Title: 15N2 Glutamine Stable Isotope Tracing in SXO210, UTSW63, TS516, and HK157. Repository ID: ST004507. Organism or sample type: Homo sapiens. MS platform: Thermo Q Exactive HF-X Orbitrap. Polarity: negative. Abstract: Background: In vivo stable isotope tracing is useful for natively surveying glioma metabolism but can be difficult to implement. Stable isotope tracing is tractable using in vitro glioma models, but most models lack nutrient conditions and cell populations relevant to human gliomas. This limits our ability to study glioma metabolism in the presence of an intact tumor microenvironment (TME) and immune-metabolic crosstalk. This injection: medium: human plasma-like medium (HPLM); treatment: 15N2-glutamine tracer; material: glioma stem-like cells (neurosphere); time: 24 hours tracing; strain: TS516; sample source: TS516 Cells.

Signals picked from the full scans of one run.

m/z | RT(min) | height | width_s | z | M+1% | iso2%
168.985 | 1.11 | 1.2e5 | 15 | - | - | -
319.194 | 1.11 | 1.2e5 | 8 | - | - | -
367.358 | 1.11 | 1.2e5 | 7 | - | - | -
353.200 | 1.11 | 1.1e5 | 6 | - | - | -
186.113 | 1.11 | 1.0e5 | 9 | - | - | -
659.412 | 1.11 | 1.0e5 | 18 | - | - | -
187.097 | 1.11 | 1.0e5 | 9 | - | - | -
738.508 | 1.11 | 9.5e4 | 7 | - | - | -
807.503 | 1.11 | 9.2e4 | 11 | - | - | -
110.913 | 1.11 | 8.6e4 | 5 | - | - | -
224.028 | 1.11 | 8.0e4 | 8 | - | - | -
732.482 | 1.11 | 6.2e4 | 15 | - | - | -
101.080 | 1.11 | 6.2e4 | 16 | - | - | -
218.986 | 1.11 | 4.7e4 | 8 | - | - | -
241.217 | 1.12 | 7.4e5 | 13 | 1 | 18 | -
742.540 | 1.12 | 7.3e5 | 19 | 1 | 52 | -
786.529 | 1.12 | 6.8e5 | 17 | 1 | 39 | -
760.514 | 1.12 | 5.5e5 | 19 | 1 | 51 | -
835.535 | 1.12 | 5.4e5 | 11 | 1 | 47 | 24
859.534 | 1.12 | 5.0e5 | 10 | 1 | 55 | -
833.519 | 1.12 | 4.5e5 | 9 | 1 | 43 | -
812.545 | 1.12 | 3.3e5 | 18 | 1 | 64 | -
319.231 | 1.12 | 2.9e5 | 8 | - | - | -
726.545 | 1.12 | 2.9e5 | 13 | 1 | 39 | 30
840.576 | 1.12 | 2.8e5 | 11 | 1 | 37 | -
744.557 | 1.12 | 2.8e5 | 13 | 1 | 45 | -
814.562 | 1.12 | 2.7e5 | 13 | 1 | 38 | -
748.529 | 1.12 | 2.6e5 | 9 | 1 | 49 | -
251.032 | 1.12 | 2.5e5 | 178 | - | - | -
766.539 | 1.12 | 2.4e5 | 10 | 1 | 59 | -
752.560 | 1.12 | 2.4e5 | 16 | 1 | 54 | -
740.524 | 1.12 | 2.3e5 | 9 | 1 | 41 | -
724.529 | 1.12 | 2.2e5 | 9 | 1 | 39 | -
323.168 | 1.12 | 2.2e5 | 10 | - | - | -
305.179 | 1.12 | 2.1e5 | 7 | - | - | -
305.248 | 1.12 | 2.1e5 | 14 | 1 | 27 | -
295.137 | 1.12 | 2.1e5 | 6 | - | - | -
269.212 | 1.12 | 2.1e5 | 16 | - | - | -
114.936 | 1.12 | 2.0e5 | 14 | - | - | -
303.233 | 1.12 | 1.9e5 | 10 | - | - | -
764.524 | 1.12 | 1.9e5 | 9 | 1 | 44 | -
857.519 | 1.12 | 1.9e5 | 9 | 1 | 60 | -
299.259 | 1.12 | 1.8e5 | 14 | - | - | -
309.280 | 1.12 | 1.6e5 | 11 | - | - | -
509.288 | 1.12 | 1.5e5 | 18 | - | - | -
688.492 | 1.12 | 1.4e5 | 21 | 1 | 40 | -
687.545 | 1.12 | 1.4e5 | 21 | - | - | -
810.529 | 1.12 | 1.4e5 | 19 | - | - | -
249.153 | 1.12 | 1.3e5 | 6 | - | - | -
769.558 | 1.12 | 1.2e5 | 10 | 1 | 79 | -
762.530 | 1.12 | 1.2e5 | 9 | - | - | -
271.228 | 1.12 | 1.1e5 | 18 | - | - | -
778.576 | 1.12 | 1.1e5 | 9 | - | - | -
747.518 | 1.12 | 1.1e5 | 8 | - | - | -
365.342 | 1.12 | 1.0e5 | 7 | - | - | -
771.519 | 1.12 | 9.7e4 | 7 | - | - | -
222.079 | 1.12 | 8.5e4 | 10 | - | - | -
376.033 | 1.12 | 7.7e4 | 69 | - | - | -
645.450 | 1.12 | 7.7e4 | 10 | - | - | -
776.581 | 1.12 | 7.6e4 | 9 | - | - | -
804.613 | 1.12 | 7.1e4 | 18 | - | - | -
776.560 | 1.12 | 7.1e4 | 11 | - | - | -
240.059 | 1.12 | 6.2e4 | 8 | - | - | -
301.217 | 1.12 | 6.1e4 | 5 | - | - | -
914.585 | 1.12 | 4.7e4 | 9 | - | - | -
225.186 | 1.14 | 5.5e5 | 13 | 1 | 20 | -
236.096 | 1.14 | 2.5e5 | 9 | - | - | -
251.201 | 1.14 | 2.4e5 | 13 | - | - | -
224.859 | 1.14 | 1.9e5 | 7 | - | - | -
299.201 | 1.14 | 1.3e5 | 16 | - | - | -
239.201 | 1.14 | 8.4e4 | 10 | - | - | -
746.512 | 1.14 | 7.5e4 | 15 | - | - | -
237.080 | 1.14 | 7.3e4 | 7 | - | - | -
212.075 | 1.14 | 7.2e4 | 33 | - | - | -
73.018 | 1.14 | 7.0e4 | 34 | - | - | -
384.830 | 1.14 | 6.7e4 | 39 | - | - | -
255.156 | 1.16 | 4.7e5 | 8 | 1 | 18 | -
265.157 | 1.16 | 3.2e5 | 10 | - | - | -
283.174 | 1.16 | 2.5e5 | 10 | 1 | 20 | -
768.555 | 1.16 | 1.3e5 | 19 | - | - | -
86.025 | 1.16 | 1.3e5 | 13 | - | - | -
145.015 | 1.16 | 1.0e5 | 52 | - | - | -
96.009 | 1.16 | 9.4e4 | 47 | - | - | -
276.111 | 1.16 | 9.3e4 | 8 | - | - | -
111.009 | 1.16 | 8.3e4 | 24 | - | - | -
126.019 | 1.16 | 8.3e4 | 17 | - | - | -
211.134 | 1.16 | 7.2e4 | 9 | - | - | -
321.210 | 1.16 | 6.8e4 | 8 | - | - | -
255.241 | 1.18 | 3.2e5 | 11 | - | - | -
165.041 | 1.18 | 2.4e5 | 13 | - | - | -
283.351 | 1.18 | 1.9e5 | 10 | - | - | -
762.585 | 1.18 | 1.8e5 | 32 | - | - | -
213.186 | 1.18 | 1.5e5 | 16 | - | - | -
251.141 | 1.18 | 1.2e5 | 11 | - | - | -
276.070 | 1.18 | 1.1e5 | 8 | - | - | -
784.514 | 1.18 | 1.1e5 | 16 | - | - | -
317.250 | 1.18 | 1.0e5 | 14 | - | - | -
765.548 | 1.18 | 9.1e4 | 22 | - | - | -
239.095 | 1.18 | 7.0e4 | 7 | - | - | -
270.207 | 1.20 | 1.1e5 | 13 | - | - | -
269.139 | 1.20 | 9.4e4 | 15 | - | - | -
351.221 | 1.20 | 7.3e4 | 18 | - | - | -
136.044 | 1.20 | 6.8e4 | 14 | - | - | -
311.272 | 1.20 | 6.6e4 | 9 | - | - | -
145.050 | 1.20 | 6.1e4 | 46 | - | - | -
122.024 | 1.20 | 6.0e4 | 11 | - | - | -
75.009 | 1.22 | 1.7e5 | 30 | - | - | -
167.993 | 1.22 | 1.6e5 | 175 | - | - | -
224.859 | 1.22 | 1.4e5 | 9 | - | - | -
149.009 | 1.22 | 6.1e4 | 11 | - | - | -
255.255 | 1.22 | 6.0e4 | 14 | - | - | -
164.049 | 1.22 | 4.7e4 | 7 | - | - | -
257.176 | 1.24 | 4.8e5 | 15 | 1 | 16 | -
255.307 | 1.24 | 3.6e5 | 9 | - | - | -
160.015 | 1.24 | 1.9e5 | 17 | - | - | -
185.154 | 1.24 | 1.8e5 | 13 | - | - | -
197.154 | 1.24 | 1.4e5 | 11 | - | - | -
164.994 | 1.24 | 1.4e5 | 191 | - | - | -
124.996 | 1.24 | 1.3e5 | 7 | - | - | -
113.024 | 1.24 | 1.0e5 | 68 | - | - | -
185.014 | 1.24 | 8.1e4 | 11 | - | - | -
162.982 | 1.24 | 7.8e4 | 11 | - | - | -
759.501 | 1.24 | 6.5e4 | 14 | - | - | -
463.766 | 1.24 | 6.3e4 | 15 | - | - | -
215.165 | 1.24 | 5.9e4 | 11 | - | - | -
225.006 | 1.24 | 4.8e4 | 8 | - | - | -
165.979 | 1.26 | 3.6e5 | 7 | - | - | -
241.181 | 1.26 | 5.9e4 | 13 | - | - | -
117.056 | 1.26 | 5.0e4 | 25 | - | - | -
243.196 | 1.26 | 5.0e4 | 9 | - | - | -
240.016 | 1.26 | 3.7e4 | 14 | - | - | -
245.936 | 1.28 | 5.6e5 | 7 | - | - | -
255.242 | 1.28 | 1.3e5 | 14 | - | - | -
247.931 | 1.28 | 7.0e4 | 6 | - | - | -
198.014 | 1.28 | 5.1e4 | 11 | - | - | -
168.987 | 1.30 | 1.5e5 | 9 | - | - | -
244.137 | 1.30 | 8.1e4 | 11 | - | - | -
221.131 | 1.30 | 7.4e4 | 9 | - | - | -
688.548 | 1.30 | 6.5e4 | 13 | - | - | -
167.010 | 1.30 | 5.1e4 | 30 | - | - | -
113.061 | 1.30 | 3.6e4 | 9 | - | - | -
171.139 | 1.32 | 4.9e5 | 10 | - | - | -
761.582 | 1.32 | 3.8e5 | 31 | - | - | -
170.028 | 1.32 | 1.7e5 | 9 | - | - | -
236.078 | 1.32 | 1.2e5 | 16 | - | - | -
348.275 | 1.32 | 9.4e4 | 28 | - | - | -
108.983 | 1.32 | 6.7e4 | 36 | - | - | -
176.994 | 1.32 | 6.5e4 | 60 | - | - | -
671.466 | 1.32 | 6.4e4 | 21 | - | - | -
125.006 | 1.32 | 5.3e4 | 10 | - | - | -
379.252 | 1.32 | 3.8e4 | 7 | - | - | -
166.016 | 1.33 | 9.4e4 | 55 | - | - | -
120.038 | 1.33 | 4.7e4 | 15 | - | - | -
127.040 | 1.33 | 4.4e4 | 20 | - | - | -
209.155 | 1.33 | 4.3e4 | 12 | - | - | -
253.144 | 1.35 | 7.5e4 | 11 | - | - | -
141.923 | 1.35 | 6.8e4 | 37 | - | - | -
135.045 | 1.35 | 6.3e4 | 17 | - | - | -
763.561 | 1.35 | 5.8e4 | 29 | - | - | -
193.100 | 1.37 | 4.9e5 | 13 | 1 | 10 | -
151.040 | 1.37 | 1.8e5 | 8 | - | - | -
197.040 | 1.37 | 9.6e4 | 8 | - | - | -
225.007 | 1.37 | 9.4e4 | 9 | - | - | -
185.998 | 1.37 | 7.0e4 | 29 | - | - | -
88.048 | 1.37 | 6.8e4 | 29 | - | - | -
114.936 | 1.39 | 1.7e5 | 16 | - | - | -
142.004 | 1.39 | 5.3e4 | 31 | - | - | -
206.011 | 1.39 | 5.0e4 | 29 | - | - | -
168.993 | 1.39 | 4.9e4 | 15 | - | - | -
160.911 | 1.41 | 8.4e4 | 25 | - | - | -
136.044 | 1.41 | 7.3e4 | 25 | - | - | -
137.027 | 1.43 | 2.1e5 | 7 | - | - | -
249.032 | 1.43 | 1.5e5 | 12 | - | - | -
202.037 | 1.43 | 3.7e4 | 13 | - | - | -
793.542 | 1.45 | 5.6e4 | 7 | - | - | -
173.118 | 1.45 | 5.5e4 | 22 | - | - | -
186.013 | 1.47 | 3.4e5 | 26 | - | - | -
209.095 | 1.47 | 2.2e5 | 10 | - | - | -
96.977 | 1.47 | 2.0e5 | 18 | - | - | -
133.004 | 1.47 | 1.5e5 | 150 | - | - | -
146.025 | 1.47 | 1.2e5 | 10 | - | - | -
150.002 | 1.47 | 6.4e4 | 17 | - | - | -
77.014 | 1.47 | 5.5e4 | 28 | - | - | -
254.961 | 1.47 | 4.4e4 | 10 | - | - | -
138.019 | 1.49 | 2.4e5 | 8 | - | - | -
186.077 | 1.49 | 7.0e4 | 51 | - | - | -
283.257 | 1.49 | 6.6e4 | 9 | - | - | -
160.935 | 1.49 | 4.9e4 | 21 | - | - | -
182.988 | 1.49 | 4.8e4 | 13 | - | - | -
192.005 | 1.49 | 4.6e4 | 18 | - | - | -
121.999 | 1.51 | 1.4e5 | 147 | - | - | -
127.015 | 1.51 | 8.3e4 | 135 | - | - | -
199.134 | 1.51 | 6.1e4 | 14 | - | - | -
74.025 | 1.51 | 4.1e4 | 12 | - | - | -
133.999 | 1.51 | 3.7e4 | 9 | - | - | -
96.960 | 1.53 | 6.1e4 | 7 | - | - | -
120.020 | 1.53 | 4.6e4 | 16 | - | - | -
160.015 | 1.55 | 2.2e5 | 18 | - | - | -
167.020 | 1.55 | 1.8e5 | 45 | - | - | -
221.082 | 1.55 | 1.2e5 | 10 | - | - | -
